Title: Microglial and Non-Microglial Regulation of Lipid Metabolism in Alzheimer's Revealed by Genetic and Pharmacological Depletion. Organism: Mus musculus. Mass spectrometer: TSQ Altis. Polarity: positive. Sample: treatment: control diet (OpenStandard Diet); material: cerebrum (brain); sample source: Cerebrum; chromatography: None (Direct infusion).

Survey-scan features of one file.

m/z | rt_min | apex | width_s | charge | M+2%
661.3 | 0.06 | 3.4e5 | 4 | - | -
568.5 | 0.06 | 2.5e5 | 8 | - | -
523.5 | 0.06 | 2.2e5 | 5 | - | -
839.9 | 0.06 | 1.7e5 | 4 | - | -
689.8 | 0.06 | 1.3e5 | 5 | - | -
571.7 | 0.07 | 2.4e5 | 4 | - | -
542.7 | 0.07 | 1.7e5 | 10 | - | -
801.8 | 0.09 | 1.9e5 | 7 | - | -
800.8 | 0.10 | 1.5e5 | 8 | - | -
691.0 | 0.10 | 1.4e5 | 8 | - | -
821.9 | 0.11 | 2.2e5 | 10 | - | -
596.6 | 0.11 | 1.5e5 | 4 | - | -
550.8 | 0.11 | 1.1e5 | 5 | - | -
582.5 | 0.12 | 1.1e6 | 10 | - | -
726.8 | 0.12 | 1.9e5 | 10 | - | -
718.7 | 0.12 | 1.6e5 | 4 | - | -
614.8 | 0.12 | 1.5e5 | 8 | - | -
719.5 | 0.12 | 1.3e5 | 6 | - | -
496.6 | 0.12 | 1.0e5 | 10 | - | -
594.7 | 0.14 | 1.6e5 | 5 | - | -
773.1 | 0.14 | 1.4e5 | 10 | - | -
595.9 | 0.14 | 1.1e5 | 3 | - | -
676.4 | 0.15 | 4.3e5 | 7 | - | -
588.4 | 0.15 | 3.3e5 | 7 | - | -
804.8 | 0.15 | 1.4e5 | 5 | - | -
696.9 | 0.16 | 1.5e5 | 7 | - | -
834.0 | 0.17 | 1.0e5 | 7 | - | -
591.4 | 0.19 | 1.0e6 | 13 | - | -
806.0 | 0.19 | 1.9e5 | 7 | - | -
709.0 | 0.19 | 1.8e5 | 11 | - | -
713.5 | 0.19 | 1.7e5 | 6 | - | -
706.1 | 0.19 | 1.6e5 | 4 | - | -
691.7 | 0.19 | 1.4e5 | 7 | - | -
733.7 | 0.19 | 1.2e5 | 9 | - | -
749.6 | 0.20 | 1.7e5 | 9 | - | -
706.9 | 0.20 | 1.5e5 | 7 | - | -
605.8 | 0.21 | 3.7e5 | 7 | - | -
836.4 | 0.21 | 2.0e5 | 7 | - | -
716.5 | 0.22 | 1.2e5 | 5 | - | -
798.0 | 0.23 | 1.5e5 | 8 | - | -
